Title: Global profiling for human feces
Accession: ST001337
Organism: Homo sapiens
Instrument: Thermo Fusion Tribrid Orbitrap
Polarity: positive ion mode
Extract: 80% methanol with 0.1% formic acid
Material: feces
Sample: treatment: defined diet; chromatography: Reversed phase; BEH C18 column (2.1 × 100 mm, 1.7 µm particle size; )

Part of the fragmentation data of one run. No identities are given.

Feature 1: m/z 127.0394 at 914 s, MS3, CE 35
++++ [>60%]	127.039
+++ [25-60%]	121.337,73.146
++ [5-25%]	54.331,63.583,82.666,59.987,94.698,79.072,84.821

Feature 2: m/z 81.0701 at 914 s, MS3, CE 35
++++ [>60%]	58.260,74.797,60.173,51.920,77.969,52.674,68.387,51.315,75.713,68.673

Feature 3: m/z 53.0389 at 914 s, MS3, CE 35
++++ [>60%]	50.146

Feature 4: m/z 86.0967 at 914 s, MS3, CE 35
++++ [>60%]	61.643,51.820

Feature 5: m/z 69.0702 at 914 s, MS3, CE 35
++++ [>60%]	51.764,62.569,63.406,52.305,54.159,50.093,53.495,55.620,60.274,61.796

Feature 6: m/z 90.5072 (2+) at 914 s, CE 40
++++ [>60%]	57.935,115.965,72.081,116.972
+++ [25-60%]	97.010,133.975
++ [5-25%]	178.276,56.965,108.518,122.733

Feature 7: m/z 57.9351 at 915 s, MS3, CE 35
++++ [>60%]	52.796,52.563,55.545,55.093,53.728,55.290,50.046,52.838

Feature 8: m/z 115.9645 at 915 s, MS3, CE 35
++++ [>60%]	74.938,86.622
+++ [25-60%]	66.336,96.531,108.688,94.232,85.245,65.833,50.501,56.414

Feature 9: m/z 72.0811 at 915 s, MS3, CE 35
++++ [>60%]	63.295

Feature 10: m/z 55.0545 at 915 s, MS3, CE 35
++++ [>60%]	51.921,51.393

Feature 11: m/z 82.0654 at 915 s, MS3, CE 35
++++ [>60%]	55.055
+++ [25-60%]	64.722,70.721,60.263,60.542,64.499,59.761,79.424,72.774,59.151

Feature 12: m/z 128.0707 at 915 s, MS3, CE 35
++++ [>60%]	53.688,53.561

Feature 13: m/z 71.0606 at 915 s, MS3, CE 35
++++ [>60%]	71.061,56.037,52.021

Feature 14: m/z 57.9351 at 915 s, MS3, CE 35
++++ [>60%]	57.935
+++ [25-60%]	51.850,56.311,51.945,51.409

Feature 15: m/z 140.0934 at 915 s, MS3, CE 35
++++ [>60%]	79.199,83.510,78.666

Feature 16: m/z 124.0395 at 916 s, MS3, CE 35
++++ [>60%]	124.039
+++ [25-60%]	80.050,78.034
++ [5-25%]	96.045,62.939,101.575

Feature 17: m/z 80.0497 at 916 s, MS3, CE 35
++++ [>60%]	80.050
++ [5-25%]	53.039
+ [<5%]	78.495

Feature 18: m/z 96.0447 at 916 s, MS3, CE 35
++++ [>60%]	96.045
++ [5-25%]	78.034,72.930,51.722

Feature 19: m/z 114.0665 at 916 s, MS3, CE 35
++++ [>60%]	104.383,59.606

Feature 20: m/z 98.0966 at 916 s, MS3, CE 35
++++ [>60%]	98.097
+++ [25-60%]	70.065,75.090

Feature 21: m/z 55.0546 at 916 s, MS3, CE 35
++++ [>60%]	52.393,51.583,52.043

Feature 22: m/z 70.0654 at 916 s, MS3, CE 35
++++ [>60%]	55.762,51.455,51.994,61.083,63.006,59.724,60.897

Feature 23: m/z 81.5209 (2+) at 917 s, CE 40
++++ [>60%]	56.965
+++ [25-60%]	58.505,67.510
++ [5-25%]	53.039,79.054,93.766,55.260,150.061,62.785,70.013

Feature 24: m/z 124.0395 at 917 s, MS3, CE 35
++++ [>60%]	124.039
+++ [25-60%]	80.050
++ [5-25%]	78.034,96.044

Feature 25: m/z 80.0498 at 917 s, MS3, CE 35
++++ [>60%]	80.050
++ [5-25%]	53.039
+ [<5%]	72.753

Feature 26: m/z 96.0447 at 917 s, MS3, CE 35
++++ [>60%]	96.045
++ [5-25%]	78.034,68.050

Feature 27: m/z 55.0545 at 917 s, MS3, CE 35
++++ [>60%]	52.779,52.723

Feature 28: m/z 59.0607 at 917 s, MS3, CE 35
++++ [>60%]	51.941,55.912,54.823,54.286,55.364,54.119

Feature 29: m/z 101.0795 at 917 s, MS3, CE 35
++++ [>60%]	72.590

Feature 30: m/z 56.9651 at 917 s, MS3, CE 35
++++ [>60%]	56.965
+++ [25-60%]	51.157,50.930,51.427,54.733

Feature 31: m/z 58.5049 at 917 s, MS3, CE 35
++++ [>60%]	52.522,51.980,52.305

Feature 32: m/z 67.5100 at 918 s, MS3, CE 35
++++ [>60%]	56.256,62.558,52.204,58.328,51.588,51.702,59.567,53.054,52.214

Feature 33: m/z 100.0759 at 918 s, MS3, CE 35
++++ [>60%]	100.077
+++ [25-60%]	56.050
++ [5-25%]	64.555,69.143

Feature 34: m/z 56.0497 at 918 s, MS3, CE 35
++++ [>60%]	56.050
+++ [25-60%]	52.003,53.039,50.619,53.801

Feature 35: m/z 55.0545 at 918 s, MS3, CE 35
++++ [>60%]	51.031

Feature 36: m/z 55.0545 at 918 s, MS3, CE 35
++++ [>60%]	52.370,51.362,51.291

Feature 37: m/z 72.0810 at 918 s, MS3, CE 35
++++ [>60%]	72.081
+++ [25-60%]	57.058,55.055
++ [5-25%]	61.354

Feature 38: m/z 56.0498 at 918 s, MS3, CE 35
++++ [>60%]	56.050

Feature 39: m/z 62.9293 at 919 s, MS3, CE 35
++++ [>60%]	62.929
+++ [25-60%]	52.205,53.300,53.882,56.822,61.259,52.654,54.671,60.359

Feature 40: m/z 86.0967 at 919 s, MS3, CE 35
++++ [>60%]	86.097

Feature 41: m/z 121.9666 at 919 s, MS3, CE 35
++++ [>60%]	62.929
+++ [25-60%]	120.021,51.676

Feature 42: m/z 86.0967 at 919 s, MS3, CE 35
++++ [>60%]	66.773

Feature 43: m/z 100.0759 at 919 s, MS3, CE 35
++++ [>60%]	100.076
+++ [25-60%]	56.050
++ [5-25%]	56.961,95.850,69.766

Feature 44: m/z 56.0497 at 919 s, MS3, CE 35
++++ [>60%]	56.050,55.758,54.882

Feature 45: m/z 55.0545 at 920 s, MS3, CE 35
++++ [>60%]	50.775,53.063,52.498

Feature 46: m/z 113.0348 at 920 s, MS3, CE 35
++++ [>60%]	61.603,50.334

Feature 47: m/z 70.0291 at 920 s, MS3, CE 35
++++ [>60%]	53.757,51.212,56.317,55.201,58.350
+++ [25-60%]	59.248

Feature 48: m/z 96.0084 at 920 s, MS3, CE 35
++++ [>60%]	86.849,59.996

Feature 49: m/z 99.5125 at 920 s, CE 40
++++ [>60%]	83.455,57.045

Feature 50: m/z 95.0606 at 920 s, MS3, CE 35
++++ [>60%]	95.061
++ [5-25%]	68.050,54.034,52.441

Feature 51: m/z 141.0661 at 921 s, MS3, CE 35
++++ [>60%]	95.060

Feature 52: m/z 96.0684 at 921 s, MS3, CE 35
++++ [>60%]	54.034
+++ [25-60%]	68.050,96.068,94.341,55.098

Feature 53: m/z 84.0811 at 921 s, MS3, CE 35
++++ [>60%]	75.066,64.048,73.642,56.228,52.589,77.341,81.783,59.268,79.562,59.686

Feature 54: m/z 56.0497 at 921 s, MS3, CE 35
++++ [>60%]	51.806,51.734

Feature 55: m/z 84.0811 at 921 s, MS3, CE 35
++++ [>60%]	84.081
+++ [25-60%]	56.050
++ [5-25%]	55.055,82.065
+ [<5%]	67.055

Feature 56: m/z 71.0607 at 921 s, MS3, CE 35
++++ [>60%]	71.061
+++ [25-60%]	55.029,62.487,50.813

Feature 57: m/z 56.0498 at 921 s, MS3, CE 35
++++ [>60%]	53.632

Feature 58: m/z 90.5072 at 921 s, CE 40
++++ [>60%]	57.935
+++ [25-60%]	72.081
++ [5-25%]	56.965,74.048

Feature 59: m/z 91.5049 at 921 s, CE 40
++++ [>60%]	59.931
+++ [25-60%]	53.511,65.561
++ [5-25%]	54.381,77.156

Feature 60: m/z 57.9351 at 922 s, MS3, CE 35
++++ [>60%]	55.518,56.416,52.459,52.417,53.813,54.568,52.158

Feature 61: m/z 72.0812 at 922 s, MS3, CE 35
++++ [>60%]	62.686,68.276

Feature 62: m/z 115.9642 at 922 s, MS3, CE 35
++++ [>60%]	51.974,57.789

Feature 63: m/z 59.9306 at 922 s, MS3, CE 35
++++ [>60%]	54.741,55.306,54.165,51.570,54.516

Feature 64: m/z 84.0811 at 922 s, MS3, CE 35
++++ [>60%]	84.081
+++ [25-60%]	56.050
++ [5-25%]	55.055,67.055
+ [<5%]	82.066

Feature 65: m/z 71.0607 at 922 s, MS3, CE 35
++++ [>60%]	71.061
+++ [25-60%]	56.037,55.029

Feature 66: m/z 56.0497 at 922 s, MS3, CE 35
++++ [>60%]	51.971,52.319,53.273,51.739,52.488

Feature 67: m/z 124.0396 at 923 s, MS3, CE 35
++++ [>60%]	124.039
+++ [25-60%]	80.050,78.034
++ [5-25%]	96.045,79.973

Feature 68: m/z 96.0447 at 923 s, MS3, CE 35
++++ [>60%]	96.044
++ [5-25%]	78.035,68.050,50.151,77.234,85.194

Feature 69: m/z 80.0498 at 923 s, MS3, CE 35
++++ [>60%]	80.050
++ [5-25%]	53.039

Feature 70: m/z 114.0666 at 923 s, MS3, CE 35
++++ [>60%]	98.369,111.163

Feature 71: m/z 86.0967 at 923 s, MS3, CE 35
++++ [>60%]	82.350,68.450,63.476,77.355,53.708,78.639,61.945,64.668,51.167,52.221

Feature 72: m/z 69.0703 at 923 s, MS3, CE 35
++++ [>60%]	50.263

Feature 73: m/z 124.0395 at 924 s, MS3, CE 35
++++ [>60%]	124.040
+++ [25-60%]	80.050
++ [5-25%]	78.034,76.919,106.257

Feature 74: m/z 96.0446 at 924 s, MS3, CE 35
++++ [>60%]	96.044
++ [5-25%]	78.034,68.050,87.941

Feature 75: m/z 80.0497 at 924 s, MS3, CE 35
++++ [>60%]	80.050
++ [5-25%]	53.039
+ [<5%]	77.810

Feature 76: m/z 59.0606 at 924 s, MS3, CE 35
++++ [>60%]	52.827

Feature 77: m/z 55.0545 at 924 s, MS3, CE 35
++++ [>60%]	50.031

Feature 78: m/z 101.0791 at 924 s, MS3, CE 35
++++ [>60%]	81.722,75.361

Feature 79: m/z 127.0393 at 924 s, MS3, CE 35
++++ [>60%]	127.039
+++ [25-60%]	85.610
++ [5-25%]	53.222

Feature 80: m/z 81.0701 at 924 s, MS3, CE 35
++++ [>60%]	55.992,79.054,61.956,51.894,72.816,50.301,79.136,77.040,68.408,68.106

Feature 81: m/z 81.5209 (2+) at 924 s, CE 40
++++ [>60%]	56.965
+++ [25-60%]	76.516
++ [5-25%]	85.521,88.023,53.039,79.054,97.029,99.531,111.719,64.253

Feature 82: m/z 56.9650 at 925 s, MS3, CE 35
++++ [>60%]	56.965

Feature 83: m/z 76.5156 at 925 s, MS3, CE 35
++++ [>60%]	58.353,57.124,58.031

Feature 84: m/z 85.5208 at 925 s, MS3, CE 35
++++ [>60%]	53.854

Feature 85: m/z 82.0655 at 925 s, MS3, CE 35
++++ [>60%]	55.129,61.205,66.221,57.600,62.876,55.982,80.094,73.380,61.212,67.195

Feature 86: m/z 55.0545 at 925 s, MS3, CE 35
++++ [>60%]	53.281,50.559,51.280

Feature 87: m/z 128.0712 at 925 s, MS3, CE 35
++++ [>60%]	98.204,61.513,68.113,90.688,60.375,69.229

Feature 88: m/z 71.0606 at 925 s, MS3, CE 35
++++ [>60%]	71.061
+++ [25-60%]	61.048,55.029,56.038

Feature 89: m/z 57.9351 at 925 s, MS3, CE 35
++++ [>60%]	57.935
+++ [25-60%]	57.312

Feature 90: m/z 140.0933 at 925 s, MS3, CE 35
++++ [>60%]	93.541,96.161,71.301,58.010,70.783

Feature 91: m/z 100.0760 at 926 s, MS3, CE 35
++++ [>60%]	100.076
+++ [25-60%]	56.050
++ [5-25%]	59.928

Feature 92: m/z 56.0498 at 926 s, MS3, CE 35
++++ [>60%]	56.050,56.193

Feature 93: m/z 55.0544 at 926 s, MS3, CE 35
++++ [>60%]	51.444,53.245,52.230,51.619,53.012

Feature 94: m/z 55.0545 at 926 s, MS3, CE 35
++++ [>60%]	52.761,52.141

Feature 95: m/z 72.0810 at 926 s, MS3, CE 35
++++ [>60%]	72.081
+++ [25-60%]	57.058,55.054
++ [5-25%]	56.050

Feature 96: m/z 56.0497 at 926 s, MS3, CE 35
++++ [>60%]	54.211,51.444,53.968,53.939

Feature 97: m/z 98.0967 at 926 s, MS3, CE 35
++++ [>60%]	98.097,70.065

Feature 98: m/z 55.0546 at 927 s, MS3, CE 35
++++ [>60%]	53.462

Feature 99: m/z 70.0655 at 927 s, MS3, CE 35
++++ [>60%]	59.559,54.451,60.930,54.166,70.065,64.309,66.512,59.548,51.792,59.159

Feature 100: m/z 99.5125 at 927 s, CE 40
++++ [>60%]	55.055,61.982

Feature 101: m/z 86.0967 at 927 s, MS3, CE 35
++++ [>60%]	84.413,55.961,73.581,86.095,81.140,55.402,53.742,61.964,50.291,58.311

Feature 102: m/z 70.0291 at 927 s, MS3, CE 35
++++ [>60%]	50.036,54.527,51.540,53.707,50.856,56.989,50.346,55.122,63.632,51.141

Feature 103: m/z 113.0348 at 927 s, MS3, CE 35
++++ [>60%]	77.014,97.643,74.426,74.449,51.276,109.412,81.401,61.659,101.358,52.945

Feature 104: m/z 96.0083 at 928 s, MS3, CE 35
++++ [>60%]	92.510,82.859,54.519,67.108,91.583,82.111,87.118,53.012,73.134,61.766

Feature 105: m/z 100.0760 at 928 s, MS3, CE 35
++++ [>60%]	100.076
+++ [25-60%]	56.050
++ [5-25%]	66.815

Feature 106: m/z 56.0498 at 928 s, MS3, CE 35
++++ [>60%]	56.050
+++ [25-60%]	51.780

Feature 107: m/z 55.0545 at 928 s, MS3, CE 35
++++ [>60%]	50.687,50.802

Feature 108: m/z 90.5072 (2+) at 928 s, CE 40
++++ [>60%]	57.935,72.081
+++ [25-60%]	115.965,116.972
++ [5-25%]	133.975,139.988,97.010,56.965,178.277,63.147

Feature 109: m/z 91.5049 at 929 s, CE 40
++++ [>60%]	59.930
++ [5-25%]	59.868,79.079

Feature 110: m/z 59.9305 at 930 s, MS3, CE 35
++++ [>60%]	57.678

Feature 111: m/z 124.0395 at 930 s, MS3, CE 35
++++ [>60%]	124.039
+++ [25-60%]	80.050,78.034
++ [5-25%]	51.360,57.374

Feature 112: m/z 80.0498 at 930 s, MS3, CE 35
++++ [>60%]	80.050
++ [5-25%]	53.039
+ [<5%]	77.371,55.424

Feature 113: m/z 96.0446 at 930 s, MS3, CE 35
++++ [>60%]	96.044
++ [5-25%]	78.034

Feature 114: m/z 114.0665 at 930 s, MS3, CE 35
++++ [>60%]	111.254,97.652,51.791,88.736,102.361,111.189

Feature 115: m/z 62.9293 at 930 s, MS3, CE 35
++++ [>60%]	62.929
+++ [25-60%]	59.124,50.534,61.020,56.083,58.091

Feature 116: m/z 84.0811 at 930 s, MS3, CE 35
++++ [>60%]	84.081
+++ [25-60%]	56.050
++ [5-25%]	55.055
+ [<5%]	82.065,62.243

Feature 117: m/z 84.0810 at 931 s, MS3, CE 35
++++ [>60%]	84.081,56.050
++ [5-25%]	55.054
+ [<5%]	71.616,63.038

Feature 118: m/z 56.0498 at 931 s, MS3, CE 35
++++ [>60%]	52.280,53.317,50.427,53.933,52.529,50.350
